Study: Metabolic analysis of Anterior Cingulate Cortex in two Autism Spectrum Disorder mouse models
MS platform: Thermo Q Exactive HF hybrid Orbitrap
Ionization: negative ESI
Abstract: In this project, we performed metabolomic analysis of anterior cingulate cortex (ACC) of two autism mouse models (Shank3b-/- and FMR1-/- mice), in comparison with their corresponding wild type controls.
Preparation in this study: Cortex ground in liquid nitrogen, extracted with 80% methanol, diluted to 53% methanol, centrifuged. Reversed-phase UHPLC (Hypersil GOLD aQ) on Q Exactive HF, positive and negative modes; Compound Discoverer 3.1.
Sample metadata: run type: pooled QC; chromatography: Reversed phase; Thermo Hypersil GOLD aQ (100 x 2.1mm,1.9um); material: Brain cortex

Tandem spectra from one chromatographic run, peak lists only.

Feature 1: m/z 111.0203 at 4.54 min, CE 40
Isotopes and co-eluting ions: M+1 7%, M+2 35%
m/z	intensità
101.1252	29
111.0203	100

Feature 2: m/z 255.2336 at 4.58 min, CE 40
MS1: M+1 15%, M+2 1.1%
m/z	intensità
255.1708	1
255.2336	100
255.2988	1
255.3138	1

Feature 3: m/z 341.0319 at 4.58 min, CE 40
m/z	intensità
73.9120	39
89.0747	40
90.9236	55
281.0106	55
299.0215	100
308.1526	44

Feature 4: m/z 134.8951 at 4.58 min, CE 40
m/z	intensità
99.9262	4
134.8950	100

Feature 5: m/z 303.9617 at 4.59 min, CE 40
m/z	intensità
51.0850	81
62.0753	86
64.6644	84
85.9507	84
110.3264	83
119.1158	100

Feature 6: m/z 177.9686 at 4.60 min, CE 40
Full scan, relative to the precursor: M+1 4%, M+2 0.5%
m/z	intensità
59.0140	100
90.9241	4
91.9218	1
91.9318	3
133.9429	1
151.9529	3
177.9688	2

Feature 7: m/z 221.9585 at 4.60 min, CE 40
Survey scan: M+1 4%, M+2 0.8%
m/z	intensità
55.2494	5
57.1091	6
59.0140	100
80.3777	5
105.7861	5
177.9690	59
206.6379	5

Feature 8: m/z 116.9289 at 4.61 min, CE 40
m/z	intensità
99.9261	34
100.9264	1
116.9288	100

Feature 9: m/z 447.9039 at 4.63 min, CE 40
m/z	intensità
53.0022	73
76.0571	86
101.1257	88
162.0548	79
171.7964	100
293.8012	85
363.8874	96
365.4050	96

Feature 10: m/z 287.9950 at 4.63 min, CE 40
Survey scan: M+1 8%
m/z	intensità
55.8392	9
59.0140	100
64.3263	9
94.7702	9
190.0258	12
260.2644	10

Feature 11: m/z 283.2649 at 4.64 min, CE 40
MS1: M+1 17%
m/z	intensità
70.8154	1
283.2648	100

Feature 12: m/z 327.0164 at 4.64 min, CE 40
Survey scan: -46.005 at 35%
m/z	intensità
53.5798	93
56.7589	81
57.1758	86
58.2157	89
66.3451	75
316.1288	100
